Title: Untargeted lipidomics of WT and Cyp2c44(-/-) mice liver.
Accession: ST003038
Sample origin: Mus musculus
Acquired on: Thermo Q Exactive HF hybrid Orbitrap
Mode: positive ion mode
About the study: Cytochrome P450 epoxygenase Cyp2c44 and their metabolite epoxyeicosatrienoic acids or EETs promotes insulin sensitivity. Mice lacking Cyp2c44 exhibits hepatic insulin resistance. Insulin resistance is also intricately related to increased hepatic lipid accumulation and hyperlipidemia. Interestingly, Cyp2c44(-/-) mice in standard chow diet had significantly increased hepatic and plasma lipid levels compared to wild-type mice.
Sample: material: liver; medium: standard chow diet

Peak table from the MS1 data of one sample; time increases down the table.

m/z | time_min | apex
896.7718 | 10.64 | 2.7e6
870.7567 | 10.64 | 2.0e6
972.9334 | 10.64 | 1.3e6
1052.9382 | 10.64 | 1.1e6
946.9173 | 10.66 | 5.5e6
836.8451 | 10.67 | 4.6e6
920.9026 | 10.69 | 3.7e6
902.8922 | 10.69 | 3.7e6
1092.9677 | 10.69 | 3.6e6
1016.9593 | 10.69 | 1.8e6
876.8763 | 10.71 | 9.4e6
1049.9276 | 10.71 | 3.1e6
990.9435 | 10.71 | 1.8e6
793.6870 | 10.71 | 1.6e6
850.8605 | 10.72 | 5.4e6
894.8871 | 10.72 | 1.5e6
948.8019 | 10.74 | 1.5e6
635.5450 | 10.74 | 1.2e6
682.5417 | 10.74 | 1.1e6
872.7724 | 10.76 | 9.3e6
922.7869 | 10.76 | 4.9e6
916.9076 | 10.76 | 4.4e6
898.7872 | 10.76 | 4.3e6
846.7569 | 10.76 | 2.7e6
974.9485 | 10.76 | 1.6e6
1080.9679 | 10.76 | 1.5e6
1071.0085 | 10.78 | 1.2e6
436.2539 | 10.78 | 1.2e6
864.8764 | 10.79 | 4.7e6
948.9320 | 10.79 | 1.6e6
1064.9383 | 10.79 | 1.5e6
930.9225 | 10.79 | 1.2e6
1094.9831 | 10.81 | 6.9e6
904.9077 | 10.81 | 4.4e6
878.8909 | 10.82 | 3.4e6
944.9376 | 10.86 | 1.1e6
918.9235 | 10.88 | 2.6e6
611.5451 | 10.88 | 2.0e6
785.5900 | 10.88 | 1.7e6
1099.0371 | 10.88 | 1.6e6
1125.0522 | 10.88 | 1.3e6
639.5764 | 10.88 | 1.2e6
1399.3103 | 10.89 | 1.7e6
893.9109 | 10.89 | 1.2e6
807.5747 | 10.91 | 5.0e6
768.5556 | 10.91 | 3.3e6
1092.9683 | 10.91 | 1.8e6
740.5242 | 10.91 | 1.3e6
932.9387 | 10.91 | 1.1e6
782.5713 | 10.93 | 8.0e6
765.5276 | 10.93 | 2.7e6
835.6060 | 10.93 | 2.1e6
793.5590 | 10.93 | 1.8e6
809.5889 | 10.93 | 1.2e6
906.9233 | 10.95 | 1.1e6
790.5391 | 10.97 | 1.6e6
784.5854 | 10.98 | 3.7e6
832.5867 | 11.00 | 1.3e6
734.5709 | 11.00 | 1.2e6
806.5713 | 11.02 | 9.9e6
786.6024 | 11.02 | 6.2e6
634.5417 | 11.02 | 2.7e6
766.5372 | 11.02 | 1.8e6
904.5931 | 11.02 | 1.6e6
760.5858 | 11.04 | 8.7e6
764.5242 | 11.04 | 5.5e6
810.6024 | 11.04 | 5.1e6
834.6025 | 11.04 | 3.9e6
792.5553 | 11.04 | 3.5e6
808.5834 | 11.04 | 2.9e6
638.5729 | 11.04 | 2.6e6
662.5730 | 11.04 | 2.1e6
769.5591 | 11.04 | 1.6e6
684.5574 | 11.04 | 1.5e6
610.5416 | 11.05 | 4.7e6
636.5572 | 11.05 | 3.7e6
1094.9839 | 11.05 | 2.7e6
306.1912 | 11.05 | 1.3e6
374.2172 | 11.11 | 1.1e6
304.1756 | 11.20 | 1.9e6
322.1862 | 11.20 | 1.7e6
336.2018 | 11.21 | 2.3e6
316.1756 | 11.21 | 1.1e6
248.1494 | 11.28 | 1.0e6
383.3306 | 11.41 | 1.0e6
348.2017 | 11.43 | 1.4e6
290.1599 | 11.50 | 2.3e6
297.2426 | 11.57 | 1.3e6
354.2853 | 11.68 | 1.4e6
403.4257 | 11.68 | 1.4e6
438.2921 | 11.77 | 1.8e6
278.1600 | 11.84 | 1.2e6
214.0895 | 11.89 | 3.7e6
238.0864 | 11.95 | 1.7e6
420.2590 | 11.99 | 1.2e6
334.1861 | 12.01 | 3.7e6
362.2173 | 12.04 | 3.2e6
376.2330 | 12.04 | 1.7e6
378.2122 | 12.06 | 4.1e6
392.2279 | 12.06 | 1.9e6
320.2069 | 12.06 | 1.3e6
346.2223 | 12.06 | 1.2e6
318.1913 | 12.08 | 3.5e6
441.4528 | 12.19 | 8.7e6
465.4527 | 12.19 | 5.4e6
467.4685 | 12.19 | 5.3e6
469.4841 | 12.19 | 4.5e6
226.9517 | 12.19 | 4.3e6
279.2546 | 12.19 | 1.9e6
513.4526 | 12.19 | 1.7e6
242.9257 | 12.19 | 1.3e6
362.9266 | 12.19 | 1.3e6
439.4371 | 12.19 | 1.3e6
203.2232 | 12.21 | 9.5e6
259.2496 | 12.21 | 6.3e6
273.2288 | 12.21 | 2.9e6
245.2340 | 12.21 | 2.0e6
261.2288 | 12.23 | 8.6e6
213.2073 | 12.66 | 1.1e6
378.2122 | 13.90 | 2.9e6
